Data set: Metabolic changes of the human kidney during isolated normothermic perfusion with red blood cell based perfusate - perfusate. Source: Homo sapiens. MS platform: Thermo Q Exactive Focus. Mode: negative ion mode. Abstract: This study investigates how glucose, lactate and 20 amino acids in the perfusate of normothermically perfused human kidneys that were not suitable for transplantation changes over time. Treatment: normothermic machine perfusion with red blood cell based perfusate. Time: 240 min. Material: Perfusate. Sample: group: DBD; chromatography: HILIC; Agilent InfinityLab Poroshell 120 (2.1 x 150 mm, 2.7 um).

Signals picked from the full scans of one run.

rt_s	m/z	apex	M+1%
754	493.993	1.3e5	-
754	419.928	1.2e5	-
754	314.968	1.2e5	-
754	475.920	8.4e4	-
754	435.908	8.2e4	-
754	471.033	7.0e4	-
754	307.002	5.2e4	-
755	406.887	2.7e5	-
755	232.979	2.6e5	-
755	568.914	2.5e5	-
755	330.963	1.5e5	-
755	330.999	1.4e5	-
755	151.051	1.3e5	-
755	444.952	1.3e5	-
755	145.970	1.2e5	-
755	366.946	1.1e5	-
755	84.009	1.1e5	-
755	159.077	1.0e5	-
755	171.986	1.0e5	-
755	378.926	9.1e4	-
755	466.934	7.7e4	-
755	140.138	6.9e4	-
755	104.035	6.2e4	-
755	279.066	5.3e4	-
755	195.905	2.1e5	-
755	430.098	1.3e5	-
755	330.989	1.2e5	-
755	436.968	1.0e5	-
755	614.984	9.8e4	-
755	510.873	7.6e4	-
755	510.025	7.5e4	-
755	554.990	6.1e4	-
755	224.165	4.5e4	-
755	99.032	4.0e4	-
755	710.935	1.5e5	-
755	434.919	1.3e5	-
755	143.999	1.1e5	-
755	478.841	9.1e4	-
755	244.962	5.5e4	-
756	471.008	1.4e5	-
756	503.881	1.3e5	-
756	412.991	1.0e5	-
756	428.931	8.5e4	-
756	658.973	8.0e4	-
756	420.917	6.5e4	-
756	337.235	4.4e4	-
756	91.050	4.2e4	-
756	129.019	4.2e4	-
756	412.966	1.3e5	-
756	287.977	1.0e5	-
756	278.815	6.0e4	-
756	592.107	5.5e4	-
756	497.965	4.0e4	-
756	451.086	1.5e5	-
756	407.948	1.3e5	-
756	548.911	8.2e4	-
756	451.983	7.0e4	-
756	544.882	6.3e4	-
756	119.000	6.1e4	-
757	450.914	8.5e4	-
757	192.911	8.0e4	-
757	224.096	6.5e4	-
757	368.910	5.9e4	-
757	740.777	4.9e4	-
757	248.996	1.9e5	-
757	149.072	1.3e5	-
757	159.939	1.1e5	-
757	76.970	1.1e5	-
757	124.040	8.9e4	-
757	248.057	8.5e4	-
757	380.876	5.9e4	-
757	254.371	5.4e4	-
757	444.900	5.3e4	-
757	514.844	5.2e4	-
757	548.935	4.5e4	-
757	570.893	1.7e5	-
757	588.008	1.6e5	-
757	370.077	1.2e5	-
757	392.937	1.0e5	-
757	624.835	8.8e4	-
757	292.893	6.2e4	-
757	229.119	4.8e4	-
758	440.898	1.2e5	-
758	279.067	5.1e4	-
758	248.986	2.3e5	-
758	301.927	1.5e5	-
758	369.084	1.4e5	-
758	614.089	1.4e5	-
758	575.996	9.6e4	-
758	101.010	9.0e4	-
758	169.011	8.2e4	-
758	419.928	7.4e4	-
758	396.910	7.1e4	-
758	485.026	5.3e4	-
758	744.875	5.1e4	-
758	118.969	4.9e4	-
758	342.895	1.1e5	-
758	286.907	9.9e4	-
758	462.879	9.7e4	-
758	117.055	6.2e4	-
758	104.035	5.1e4	-
759	591.023	9.9e4	-
759	91.031	8.5e4	-
759	134.973	6.4e4	-
759	544.811	4.0e4	-
759	222.930	7.6e4	-
759	455.013	7.6e4	-
759	317.976	6.1e4	-
759	226.028	4.7e4	-
759	84.991	1.2e5	-
759	362.897	1.2e5	-
759	336.890	6.9e4	-
759	219.175	6.4e4	-
759	281.248	6.2e4	-
759	278.816	4.7e4	-
760	124.001	1.4e5	-
760	376.906	6.7e4	-
760	184.994	6.5e4	-
760	129.092	5.8e4	-
760	166.993	2.6e5	-
760	159.077	9.7e4	-
760	244.962	6.9e4	-
760	505.931	5.5e4	-
760	138.999	5.2e4	-
760	147.066	1.1e5	-
760	460.929	6.8e4	-
760	186.077	6.2e4	-
760	241.217	5.4e4	-
760	413.003	5.1e4	-
760	604.832	3.8e4	-
761	196.864	9.1e4	-
761	499.872	7.0e4	-
761	311.086	6.3e4	-
761	137.036	9.3e4	-
761	298.905	7.0e4	-
761	76.979	6.1e4	-
761	280.968	5.9e4	-
761	451.983	5.2e4	-
761	534.066	4.1e4	-
761	223.108	6.6e4	-
761	177.983	6.2e4	-
761	272.883	5.5e4	-
762	80.012	2.1e5	-
762	232.965	1.5e5	-
762	205.974	9.1e4	-
762	116.035	5.0e4	-
762	329.987	2.5e5	-
762	175.020	1.9e5	-
762	446.880	1.2e5	-
762	132.868	9.6e4	-
762	239.039	6.7e4	-
762	418.893	5.2e4	-
762	304.938	5.0e4	-
762	310.934	1.9e5	-
762	428.932	5.9e4	-
762	307.002	5.0e4	-
762	123.025	1.2e5	-
762	162.978	7.1e4	-
763	270.003	4.7e4	-
763	353.948	3.5e4	-
763	408.867	7.0e4	-
763	533.090	6.4e4	-
763	166.023	5.8e4	-
763	138.999	5.3e4	-
763	287.397	5.2e4	-
763	85.029	4.2e4	-
763	436.927	8.7e4	-
763	452.080	6.9e4	-
763	232.915	6.1e4	-
763	279.066	4.9e4	-
763	91.050	3.3e4	-
764	141.052	1.6e5	-
764	354.924	8.4e4	-
764	188.059	4.1e4	-
764	175.006	4.1e4	-
764	324.884	2.8e5	-
764	474.941	6.5e4	-
764	141.903	5.3e4	-
764	414.087	4.8e4	-
764	111.947	4.2e4	-
764	346.918	4.2e4	-
765	254.897	5.2e4	-
765	293.175	5.0e4	-
765	386.910	3.6e4	-
765	380.876	5.7e4	-
765	368.910	5.3e4	-
765	272.958	3.8e4	-
765	131.071	3.7e4	-
765	182.988	2.0e5	-
765	140.982	1.4e5	-
765	141.052	1.2e5	-
765	119.069	6.8e4	-
765	460.829	6.6e4	-
765	253.217	5.8e4	-
765	376.873	4.0e4	-
766	244.962	6.5e4	-
766	82.003	1.2e5	-
766	171.027	8.3e4	-
766	220.944	5.4e4	-
766	396.971	3.9e4	-
766	364.877	1.3e5	-
766	250.939	4.2e4	-
767	228.931	2.7e5	-
767	248.960	1.2e5	-
767	124.040	8.5e4	-
767	354.891	5.6e4	-
767	76.979	5.6e4	-
767	174.895	2.5e5	-
767	305.875	7.7e4	-
767	369.980	3.5e4	-
767	175.020	2.0e5	-
767	155.066	7.0e4	-
767	336.890	6.9e4	-
767	143.071	5.0e4	-
767	119.070	4.7e4	-
767	317.976	3.8e4	-
768	134.865	6.0e4	-
768	280.921	2.6e5	-
768	164.978	1.6e5	-
768	196.866	7.7e4	-
768	141.054	7.3e4	-
768	197.014	7.0e4	-
768	91.031	6.4e4	-
768	534.066	3.9e4	-
768	293.176	3.6e4	-
768	188.939	2.7e5	-
768	390.063	9.2e4	-
768	294.903	7.7e4	-
768	201.412	6.1e4	-
768	534.835	4.2e4	-
768	173.957	4.1e4	-
768	83.033	3.9e4	-
768	122.967	3.5e4	-
768	90.019	2.9e4	-
769	82.003	1.1e5	-
769	272.922	7.8e4	-
769	76.979	6.0e4	-
769	254.371	5.5e4	-
769	410.858	5.3e4	-
769	111.020	3.6e4	-
769	79.957	3.1e4	-
769	198.965	1.7e5	-
769	138.999	5.1e4	-
769	96.986	3.4e4	-
770	460.904	3.8e4	-
770	88.988	3.7e4	-
770	314.908	2.3e5	-
770	348.104	1.1e5	-
770	368.910	3.2e4	-
770	474.046	4.9e4	-
770	190.955	4.0e4	-
770	317.976	3.7e4	-
770	169.011	3.4e4	-
770	136.991	3.4e4	-
770	141.974	3.2e4	-
771	172.088	4.1e4	-
771	274.887	3.1e4	-
771	221.067	2.9e4	-
771	115.007	2.7e5	-
771	392.042	8.2e4	-
771	166.957	5.0e4	-
771	161.108	4.1e4	-
771	499.873	2.9e4	-
772	308.060	1.4e5	-
772	123.021	8.0e4	-
772	140.981	7.7e4	-
772	344.319	5.1e4	-
772	74.033	4.5e4	-
772	418.870	4.1e4	-
772	281.248	4.8e4	-
772	122.967	3.7e4	-
772	254.961	4.4e4	-
772	178.980	4.4e4	-
772	104.035	3.0e4	-
773	157.994	4.6e4	-
773	176.935	3.9e4	-
773	96.986	3.0e4	-
774	76.979	4.5e4	-
774	248.973	3.8e4	-
774	138.936	3.0e4	-
774	82.003	7.0e4	-
774	140.974	7.1e4	-
774	98.967	6.3e4	-
774	256.905	3.8e4	-
774	145.051	3.6e4	-
774	119.061	3.6e4	-
774	131.035	3.0e4	-
774	315.254	3.0e4	-
775	370.060	1.8e5	-
775	186.077	9.3e4	-
775	174.899	7.8e4	-
775	178.963	5.5e4	-
775	172.088	3.3e4	-
775	139.080	3.0e4	-
775	221.104	4.7e4	-
775	115.007	2.5e5	-
775	681.968	3.9e4	-
775	185.154	3.3e4	-
775	670.011	3.2e4	-
776	138.999	3.3e4	-
776	91.050	3.0e4	-
776	317.976	2.9e4	-
776	141.054	4.3e4	-
776	88.012	4.1e4	-
776	125.900	3.9e4	-
776	157.050	1.3e5	-
776	117.019	9.4e4	-
776	85.029	6.3e4	-
777	76.979	4.9e4	-
777	144.029	3.2e4	-
777	187.098	3.1e4	-
777	123.021	8.7e4	-
777	143.034	4.0e4	-
777	192.911	3.6e4	-
777	304.078	3.5e4	-
777	134.973	1.5e5	-
777	163.024	1.1e5	-
777	162.041	1.1e5	-
777	229.119	9.3e4	-
777	103.003	7.5e4	-
777	158.046	7.3e4	-
777	205.071	4.9e4	-
777	173.045	4.1e4	-
777	141.052	4.0e4	-
777	234.379	3.8e4	-
778	132.030	4.6e4	-
778	130.022	2.9e4	-
778	243.135	3.6e4	-
778	174.041	3.5e4	-
778	161.045	2.3e5	-
778	247.990	1.8e5	-
778	177.040	1.6e5	-
778	235.953	6.6e4	-
778	272.063	6.4e4	-
778	174.012	6.1e4	-
778	135.045	4.2e4	-
779	239.016	2.1e5	-
779	189.077	7.8e4	-
779	191.055	7.1e4	-
779	485.026	6.8e4	-
779	84.009	6.0e4	-
779	147.946	3.3e4	-
779	221.066	2.9e4	-
779	133.014	1.5e5	-
779	165.040	9.3e4	-
779	140.981	4.3e4	-
779	189.040	3.2e4	-
779	166.022	1.9e5	-
779	205.035	1.6e5	-
779	124.001	7.8e4	-
779	122.033	4.5e4	-
779	149.108	3.4e4	-
779	79.957	3.3e4	-
780	190.035	7.7e4	-
780	343.820	3.6e4	-
780	113.024	3.3e4	-
780	210.088	2.9e4	-
780	176.064	7.7e4	-
780	270.003	5.4e4	-
780	270.062	5.0e4	-
780	248.057	4.3e4	-
780	183.004	3.6e4	-
780	291.895	1.2e5	-
780	343.994	7.1e4	-
780	111.947	4.2e4	-
781	570.848	1.5e5	-
781	189.003	3.1e4	-
781	315.041	1.7e5	14
781	140.987	5.3e4	-
781	76.979	4.9e4	-
781	605.955	3.8e4	-
781	188.966	3.2e4	-
781	290.088	3.1e4	-
782	103.040	1.3e5	-
782	149.009	8.1e4	-
782	159.077	3.1e4	-
782	194.029	8.7e4	-
782	165.951	8.5e4	-
782	194.410	6.5e4	-
782	195.033	4.5e4	-
782	150.002	3.0e4	-
782	125.900	3.3e4	-
782	185.154	2.9e4	-
783	91.031	7.8e4	-
783	193.026	1.2e5	-
783	136.991	4.9e4	-
783	169.086	3.9e4	-
783	174.894	2.8e5	-
783	548.866	2.2e5	-
783	201.025	9.0e4	-
783	172.901	7.2e4	-
783	202.035	4.8e4	-
784	209.030	4.8e4	-
784	659.986	4.2e4	-
784	159.077	3.3e4	-
784	175.017	2.8e5	-
784	115.003	4.1e4	-
784	158.970	3.8e4	-
784	307.876	3.2e4	-
784	210.088	3.0e4	-
